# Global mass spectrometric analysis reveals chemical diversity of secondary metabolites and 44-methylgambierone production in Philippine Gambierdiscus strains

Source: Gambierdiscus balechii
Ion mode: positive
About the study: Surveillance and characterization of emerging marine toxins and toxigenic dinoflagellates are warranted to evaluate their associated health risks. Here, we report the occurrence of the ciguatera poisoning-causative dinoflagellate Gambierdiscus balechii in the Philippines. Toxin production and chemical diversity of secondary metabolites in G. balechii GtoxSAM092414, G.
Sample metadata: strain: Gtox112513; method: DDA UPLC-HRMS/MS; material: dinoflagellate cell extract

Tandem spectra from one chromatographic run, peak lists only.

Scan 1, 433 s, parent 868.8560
	105.0691 6
	109.1003 12
	111.1163 5
	117.0691 6
	119.0834 6
	121.1059 5
	123.1159 9
	131.0822 11
	133.0975 6
	145.1050 7
	147.1158 5
	171.1196 5
	173.1356 5
	185.1367 5
	201.1598 5
	211.2039 13
	239.2373 7
	285.2457 8
	293.2245 8
	313.2746 11
	319.2237 5
	523.4719 100
	524.4742 21
	577.5154 6
	595.4722 22
	596.4662 5
	623.4949 16
	624.5172 5

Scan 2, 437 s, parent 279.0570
	123.0001 4
	128.0615 6
	129.0661 4
	133.0196 3
	141.0668 2
	154.0780 5
	171.0340 12
	173.0494 20
	183.0380 7
	201.0466 100
	202.0487 6

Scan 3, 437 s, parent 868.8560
	105.0712 4
	109.1003 12
	111.1163 5
	123.1181 8
	129.0684 4
	131.0916 6
	133.0999 7
	145.0976 5
	149.1303 5
	157.0972 4
	159.1168 5
	161.1389 5
	173.1329 4
	211.2069 12
	239.2405 6
	285.2457 5
	293.2245 5
	311.2426 5
	313.2819 8
	319.2273 5
	523.4719 100
	524.4742 27
	577.5204 8
	578.5338 4
	595.4672 16
	596.4813 7
	623.5052 16
	624.4967 6

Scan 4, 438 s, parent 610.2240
	123.1181 9
	135.0021 10
	147.0661 46
	148.0603 8
	149.0404 24
	207.0379 12
	221.0879 81
	222.0869 18
	252.9741 8
	265.0284 8
	267.0040 100
	267.9979 24
	268.9768 35
	269.9710 7
	281.0522 56
	282.0444 21
	283.0418 26
	285.0107 9
	310.3048 8
	326.9690 22
	355.0707 60
	356.0739 23
	357.0591 14
	358.0689 7
	396.4057 8
	400.9773 26
	402.9915 12
	593.4419 8

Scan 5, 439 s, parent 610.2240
	135.0021 16
	147.0711 36
	149.0454 22
	150.9800 17
	159.1116 15
	165.1714 18
	211.0969 16
	221.0819 100
	222.0839 21
	223.0760 27
	265.0251 22
	266.9973 86
	268.0012 21
	268.9969 24
	281.0522 64
	282.0513 18
	283.0383 14
	283.2518 15
	285.0004 24
	326.9616 35
	329.2446 19
	355.0669 69
	356.0777 34
	357.0707 16
	358.0650 15
	398.4084 24
	400.9732 35
	401.9776 23

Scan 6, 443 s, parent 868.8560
	105.0691 4
	107.0858 4
	109.0981 17
	117.0713 8
	119.0834 6
	123.1159 6
	131.0869 10
	133.0975 8
	145.1026 6
	157.1049 4
	159.1168 4
	161.1337 5
	173.1302 7
	185.1284 5
	211.2039 13
	239.2373 11
	285.2491 6
	293.2245 7
	311.2426 6
	313.2674 18
	523.4673 100
	524.4742 31
	577.5154 11
	595.4722 14
	596.4763 7
	613.4860 5
	623.4899 15
	624.5172 5

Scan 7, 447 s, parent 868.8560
	105.0649 6
	109.0981 9
	117.0691 7
	121.1036 5
	123.1181 8
	131.0846 4
	137.1358 4
	145.1001 6
	159.1245 6
	161.1233 4
	171.1196 4
	173.1302 5
	175.1525 4
	185.1423 7
	211.2069 11
	223.1524 4
	227.1743 4
	239.2373 8
	293.2315 7
	313.2710 7
	523.4719 100
	524.4695 23
	577.5253 7
	595.4672 19
	596.4612 6
	613.5012 5
	623.4949 18
	624.4967 4

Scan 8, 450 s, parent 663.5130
	327.0800 4
	383.1404 17
	384.1464 2
	439.2052 50
	440.2091 6
	495.2644 100
	496.2666 16
	497.2699 2
	551.3311 13
	552.3357 4

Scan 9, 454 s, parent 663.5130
	327.0800 3
	383.1404 15
	439.2052 44
	440.2048 6
	495.2644 100
	496.2666 17
	551.3263 12
	552.3357 2

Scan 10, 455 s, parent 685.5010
	101.0623 37
	107.9620 61
	110.1070 37
	111.0429 39
	123.1181 56
	123.9413 61
	128.0685 50
	147.0835 39
	150.9875 54
	158.9671 100
	185.0811 80
	199.0902 35
	205.0613 37
	211.2009 39
	243.9440 70
	259.9136 35
	311.2932 35
	313.2710 41
	331.1966 41
	355.2404 41
	357.0668 41
	370.6641 41
	411.3188 57
	415.2745 39
	428.3346 54
	441.3131 39
	523.4673 85
	643.4755 44

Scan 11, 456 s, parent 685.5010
	107.9641 51
	109.1024 47
	111.0473 56
	123.9391 55
	129.0521 26
	158.9645 74
	177.0532 22
	185.0755 33
	211.2069 86
	226.9554 41
	243.2160 21
	243.9408 100
	261.9065 29
	273.1810 24
	285.2388 39
	325.6938 35
	327.9168 21
	328.7992 24
	331.1184 44
	341.0168 48
	361.0719 21
	413.2880 21
	469.2818 39
	484.5405 21
	523.4673 27
	571.2681 25
	597.5011 45
	666.4624 24

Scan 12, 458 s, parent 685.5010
	105.0754 22
	107.9705 33
	108.9721 27
	123.9368 30
	125.0943 23
	132.0562 24
	158.9594 100
	174.9414 35
	175.9495 30
	185.0727 27
	221.2310 34
	222.0900 22
	225.0484 37
	226.9462 28
	227.1188 24
	243.9344 65
	260.9339 40
	282.2541 22
	285.2457 50
	295.1055 24
	328.9588 24
	395.2903 28
	400.1787 22
	413.1633 28
	413.2756 40
	513.3535 22
	597.5011 61
	669.2384 26

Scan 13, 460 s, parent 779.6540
	313.2746 4
	497.3110 100
	498.3153 13
	523.3221 27
	524.3243 6

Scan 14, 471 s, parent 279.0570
	123.0024 3
	128.0638 6
	129.0684 5
	133.0196 3
	154.0755 4
	171.0340 10
	173.0521 19
	174.0494 2
	183.0352 6
	201.0466 100
	202.0516 5

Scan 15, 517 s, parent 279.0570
	123.0024 3
	128.0638 5
	129.0684 5
	154.0780 5
	171.0366 11
	173.0494 15
	183.0408 6
	201.0466 100
	202.0516 7

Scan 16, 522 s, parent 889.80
	107.9641 23
	123.9413 21
	158.9542 28
	183.1183 27
	226.9493 100
	242.9193 15
	243.9440 88
	259.9169 28
	260.9174 17
	276.9068 24
	341.2095 15
	379.8993 19
	396.8906 21
	410.1950 16
	447.9183 25
	449.9298 19
	464.8996 20
	499.3801 14
	537.2259 99
	550.2795 16
	591.4996 18
	592.5350 15
	605.3992 14
	613.2479 34
	614.2059 15
	635.6157 15
	704.5963 15
	823.6710 37

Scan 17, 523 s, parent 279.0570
	122.9978 3
	128.0638 6
	129.0707 5
	133.0196 4
	154.0780 4
	171.0340 11
	173.0521 23
	174.0629 3
	183.0352 7
	201.0437 100
	202.0516 8

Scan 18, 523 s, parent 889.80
	153.1271 19
	158.9697 34
	175.9631 19
	192.9543 20
	203.1117 19
	226.9462 52
	242.9289 22
	243.9408 100
	259.9070 45
	260.2205 22
	260.9438 26
	288.9587 19
	311.9325 27
	327.1059 23
	327.9057 25
	353.2802 24
	396.9151 30
	446.9532 32
	448.0526 29
	463.9736 36
	464.9172 26
	537.2211 91
	591.5394 23
	592.5052 28
	593.2574 22
	613.2377 57
	614.2363 24
	823.6769 29

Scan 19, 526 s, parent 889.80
	106.9545 14
	107.9684 17
	158.9697 23
	226.9493 100
	242.9289 21
	243.9408 83
	259.9169 28
	261.9264 13
	311.9397 15
	328.9217 19
	379.9153 13
	396.9069 27
	429.3091 15
	447.8967 15
	460.1077 12
	464.8864 22
	481.8824 15
	488.1548 15
	496.4763 12
	537.2401 71
	538.2318 17
	551.2543 12
	591.4846 20
	601.8201 12
	613.2428 38
	755.5106 12
	821.6229 13
	823.6769 34

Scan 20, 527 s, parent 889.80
	107.9726 26
	123.9345 26
	191.9353 19
	198.0753 15
	226.9554 77
	243.9440 100
	244.9389 31
	259.9136 40
	260.9273 13
	328.9217 25
	345.9045 13
	379.9033 34
	396.9028 14
	412.8930 20
	447.8923 14
	464.8820 17
	481.9003 17
	482.8800 15
	537.2211 77
	538.2270 20
	554.8293 14
	592.2711 14
	609.2819 14
	610.2873 13
	613.2529 36
	635.4919 19
	663.4971 21
	823.6887 20

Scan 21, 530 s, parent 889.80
	123.9322 28
	158.9671 22
	226.9462 60
	243.9472 100
	244.9581 15
	259.9070 32
	260.9306 26
	270.9738 16
	276.9136 15
	277.9189 13
	327.8983 19
	328.9254 19
	362.9171 15
	379.9113 18
	396.1043 15
	396.9069 19
	412.8846 16
	413.9081 16
	447.9096 18
	464.8864 27
	481.8914 15
	537.2354 59
	592.2711 14
	613.0908 16
	613.2580 21
	663.5182 38
	664.4989 14
	823.7239 21

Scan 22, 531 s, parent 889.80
	123.9391 16
	135.0045 13
	158.9645 23
	175.9550 13
	226.9554 100
	230.9834 12
	242.9289 20
	243.9440 87
	259.9037 30
	260.9240 12
	276.9068 14
	327.8946 10
	328.9365 13
	353.2917 14
	379.9272 22
	396.9110 22
	430.9131 17
	447.9183 12
	464.9261 15
	481.9048 14
	537.2307 35
	613.2377 14
	634.8474 13
	663.4919 22
	664.5094 10
	719.3477 10
	823.6534 14
	871.3242 16

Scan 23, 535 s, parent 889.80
	106.9461 19
	158.9671 71
	174.9414 33
	226.9585 100
	242.9225 31
	243.9440 87
	244.9357 18
	259.9136 39
	261.9131 17
	286.9727 18
	311.9433 19
	328.9217 36
	344.9082 29
	362.9327 34
	379.9153 35
	412.9138 18
	425.2784 19
	447.8967 49
	464.8820 58
	489.7881 19
	537.2354 41
	547.0875 26
	583.8116 21
	613.2479 22
	663.5024 37
	664.5200 23
	807.4622 19
	823.6476 18

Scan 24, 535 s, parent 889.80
	123.9482 15
	158.9620 28
	226.9523 95
	242.9257 26
	243.9440 100
	259.9169 54
	260.9273 13
	270.9872 20
	276.9068 16
	311.9217 19
	328.9179 15
	351.2257 15
	362.9249 27
	379.9232 22
	395.8885 13
	396.9191 21
	413.9039 17
	415.1036 13
	425.2658 15
	463.8679 13
	464.9172 22
	480.8813 14
	481.8779 13
	537.2259 23
	545.4902 18
	635.0793 22
	663.4866 35
	664.5042 15

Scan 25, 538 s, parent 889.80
	158.9594 23
	216.9215 48
	217.9322 13
	218.9211 19
	226.9523 100
	232.9060 15
	242.9289 25
	270.9805 13
	344.8664 20
	346.9708 10
	352.8919 26
	354.9050 18
	357.1596 18
	362.9210 37
	387.1921 10
	412.8472 18
	415.1078 10
	420.8847 25
	422.0062 11
	422.8852 18
	425.1308 13
	430.9046 22
	480.8275 14
	482.8440 14
	483.8922 12
	493.1402 16
	663.4919 17
	692.9031 11

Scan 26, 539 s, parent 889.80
	158.9620 17
	216.9245 20
	218.9301 12
	226.9523 100
	232.8967 6
	242.9257 8
	258.8921 6
	270.9738 7
	344.8778 7
	352.9034 10
	354.8780 7
	357.1519 8
	362.9288 16
	393.0033 7
	412.8472 14
	414.8535 8
	422.8725 9
	430.9216 9
	483.0869 6
	493.1311 7
	537.2307 8
	548.8214 7
	559.2673 6
	587.0443 6
	610.2620 8
	650.8407 8
	847.5118 7
	871.1249 6
